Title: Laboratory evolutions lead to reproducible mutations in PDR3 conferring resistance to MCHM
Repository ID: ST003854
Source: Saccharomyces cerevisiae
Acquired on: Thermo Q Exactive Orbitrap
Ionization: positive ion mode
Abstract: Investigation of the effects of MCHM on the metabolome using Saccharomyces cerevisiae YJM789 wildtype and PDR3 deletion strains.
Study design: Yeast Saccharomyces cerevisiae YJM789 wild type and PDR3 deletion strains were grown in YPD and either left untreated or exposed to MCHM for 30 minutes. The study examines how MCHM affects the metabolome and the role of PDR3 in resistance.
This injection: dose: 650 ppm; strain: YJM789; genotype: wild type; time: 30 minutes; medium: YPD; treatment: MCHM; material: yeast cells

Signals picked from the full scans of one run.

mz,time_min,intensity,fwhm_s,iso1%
401.267,1.62,5.1e5,9,26
277.105,1.62,4.7e5,10,-
385.272,1.62,4.0e5,10,38
327.121,1.62,2.9e5,12,-
429.298,1.62,2.2e5,11,-
121.017,1.62,2.1e5,5,-
296.804,1.62,1.9e5,6,-
123.928,1.62,1.8e5,5,-
212.852,1.62,1.8e5,6,-
311.126,1.62,1.7e5,12,-
214.841,1.62,1.5e5,7,-
265.131,1.62,1.3e5,5,-
330.203,1.62,1.2e5,10,-
367.152,1.62,1.1e5,7,-
415.245,1.62,1.1e5,4,-
84.067,1.62,1.1e5,6,-
87.045,1.63,1.6e6,3,-
176.071,1.63,1.4e6,4,8
86.061,1.63,1.3e6,4,-
360.213,1.63,1.2e6,4,-
110.522,1.63,3.5e5,5,-
421.967,1.63,3.5e5,4,-
289.141,1.63,2.6e5,7,-
190.013,1.63,2.5e5,3,-
154.098,1.63,2.4e5,3,-
231.100,1.63,2.2e5,10,-
445.293,1.63,2.2e5,8,-
398.169,1.63,2.1e5,3,-
365.157,1.63,1.9e5,14,-
339.121,1.63,1.4e5,11,-
145.986,1.63,1.1e5,13,-
334.981,1.64,1.3e6,3,-
279.134,1.64,1.2e6,4,-
174.887,1.64,1.0e6,9,-
157.097,1.64,8.7e5,3,-
253.018,1.64,6.6e5,3,-
310.117,1.64,5.9e5,6,-
384.011,1.64,5.3e5,5,-
295.129,1.64,4.9e5,3,-
235.046,1.64,4.3e5,4,-
336.072,1.64,3.4e5,3,-
347.183,1.64,1.7e5,8,-
503.334,1.64,8.7e4,8,-
346.055,1.66,2.0e6,5,10
298.117,1.66,1.4e6,3,-
577.275,1.66,9.6e5,3,-
615.231,1.66,7.4e5,3,-
117.103,1.66,6.2e5,5,-
318.203,1.66,4.9e5,3,-
344.182,1.66,4.6e5,3,-
337.057,1.66,4.6e5,3,-
345.213,1.66,4.5e5,4,-
189.053,1.66,3.0e5,7,-
201.124,1.66,2.9e5,4,-
323.041,1.66,2.8e5,2,-
100.076,1.66,2.1e5,6,-
302.135,1.66,1.8e5,3,-
297.110,1.66,1.7e5,9,-
176.885,1.66,1.4e5,6,-
308.091,1.66,1.2e5,3,-
341.136,1.66,1.1e5,6,-
399.251,1.66,1.1e5,7,-
357.214,1.67,1.2e6,4,-
237.087,1.67,1.2e6,4,-
165.114,1.67,7.9e5,3,-
227.139,1.67,7.4e5,3,-
114.055,1.67,5.5e5,3,-
134.081,1.67,5.4e5,5,-
311.148,1.67,5.2e5,2,-
223.989,1.67,1.9e5,11,-
124.040,1.67,1.2e5,11,-
114.517,1.67,1.1e5,10,-
395.169,1.68,8.4e5,3,-
257.150,1.68,5.1e5,4,-
345.131,1.68,4.2e5,3,-
70.066,1.68,4.0e5,3,-
316.187,1.68,3.2e5,4,-
454.171,1.68,2.7e5,12,-
585.355,1.68,2.7e5,3,-
413.194,1.68,2.3e5,11,-
401.157,1.68,2.2e5,8,-
357.131,1.68,2.2e5,3,-
442.266,1.68,1.6e5,5,-
83.066,1.68,1.5e5,10,-
180.990,1.68,1.4e5,12,-
417.234,1.68,1.2e5,6,-
455.167,1.68,1.1e5,8,-
331.198,1.70,1.6e6,4,-
149.993,1.70,1.4e6,4,-
229.119,1.70,4.3e5,4,-
331.177,1.70,3.2e5,2,-
141.114,1.70,2.5e5,19,-
158.913,1.70,2.1e5,4,-
300.120,1.70,1.5e5,3,-
83.072,1.70,1.4e5,8,-
158.118,1.70,1.4e5,8,-
326.133,1.71,1.3e6,2,-
230.114,1.71,1.1e6,4,-
202.007,1.71,1.0e6,2,-
280.129,1.71,7.3e5,4,-
